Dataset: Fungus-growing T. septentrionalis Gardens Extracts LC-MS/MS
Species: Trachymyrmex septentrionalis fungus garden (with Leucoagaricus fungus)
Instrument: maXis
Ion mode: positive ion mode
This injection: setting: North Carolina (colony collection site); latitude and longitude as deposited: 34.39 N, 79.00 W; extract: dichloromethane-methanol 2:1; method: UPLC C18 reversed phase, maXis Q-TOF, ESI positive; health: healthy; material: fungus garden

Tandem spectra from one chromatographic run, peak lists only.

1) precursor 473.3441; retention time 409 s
#m/z	intensité [%]
109.1044	10
195.1301	6
222.9944	5
280.8572	4
294.1986	6
296.1837	6
300.7611	6
329.2319	10
347.2464	7
349.0941	9
378.9290	6
409.1765	5
471.2383	28
473.3436	100

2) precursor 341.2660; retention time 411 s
#m/z	intensité [%]
111.0266	23
119.0802	16
131.0832	16
165.9587	17
175.1082	8
191.1405	100
192.1622	12
298.2797	11
300.1804	9
309.1871	12
339.1886	11
341.2678	45

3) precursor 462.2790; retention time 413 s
#m/z	intensité [%]
137.0593	16
167.9916	10
178.9996	11
181.1164	42
208.1330	24
226.1414	24
301.1706	11
340.1387	10
350.1797	14
351.1543	11
402.2668	25
419.2118	11
459.3402	12
462.2838	100

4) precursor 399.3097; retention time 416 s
#m/z	intensité [%]
110.0423	5
115.9537	5
117.9425	5
133.9692	5
165.0536	7
245.9458	7
253.2052	6
254.1443	4
274.9334	4
307.1179	5
345.2794	4
373.9586	3
397.2206	5
399.3055	100

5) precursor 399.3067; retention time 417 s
#m/z	intensité [%]
133.9700	9
136.9501	8
158.0042	9
161.1325	8
163.0234	8
163.0653	9
205.1883	9
242.9361	6
285.9732	12
298.9744	7
306.9563	9
312.9447	6
387.1532	8
399.3107	100

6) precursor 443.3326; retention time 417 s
#m/z	intensité [%]
121.0401	10
132.0730	6
139.1088	10
165.0922	10
239.0066	12
270.1346	7
301.1634	6
341.2239	7
353.1662	7
357.1501	11
361.2744	6
413.1590	7
441.2226	7
443.3346	100

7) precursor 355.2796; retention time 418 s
#m/z	intensité [%]
95.0834	14
99.0619	14
113.1139	19
119.0837	14
131.0908	12
133.0677	21
134.0871	16
136.0317	13
148.0218	15
150.0281	14
185.1336	16
266.0700	20
270.8903	16
355.2767	100

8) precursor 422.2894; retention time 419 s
#m/z	intensité [%]
119.0887	15
123.0750	16
139.0457	15
154.1014	14
165.0520	16
179.1039	17
181.1216	14
192.1279	14
204.1326	28
245.0825	18
250.1410	100
251.1489	14
311.1665	16
422.2903	31

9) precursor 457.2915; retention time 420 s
#m/z	intensité [%]
107.0437	10
145.0977	8
151.1123	11
153.0075	11
190.1098	8
191.1195	10
215.1732	10
221.1373	12
224.1180	8
227.0656	8
289.2055	12
397.2305	10
405.2813	9
457.2939	100

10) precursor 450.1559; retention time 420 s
#m/z	intensité [%]
135.0556	10
135.0788	100
136.0832	9
147.0370	10
162.1002	11
191.0920	16
191.1411	10
215.1585	9
238.1111	19
274.1912	11
333.2424	10
396.0837	10
433.2936	18
450.1507	27

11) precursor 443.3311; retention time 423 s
#m/z	intensité [%]
128.9612	7
140.0627	9
142.9200	6
189.1582	6
255.2247	5
290.9846	6
333.1835	8
341.2237	8
383.2231	6
395.2212	5
399.2036	6
424.4152	5
441.2282	16
443.3331	100

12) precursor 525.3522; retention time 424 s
#m/z	intensité [%]
199.1158	12
216.0653	14
217.1189	13
234.1469	13
279.2208	13
336.2924	14
367.1204	15
367.1743	16
385.1139	13
390.2547	21
426.2645	13
522.3345	14
523.3085	14
525.3497	100
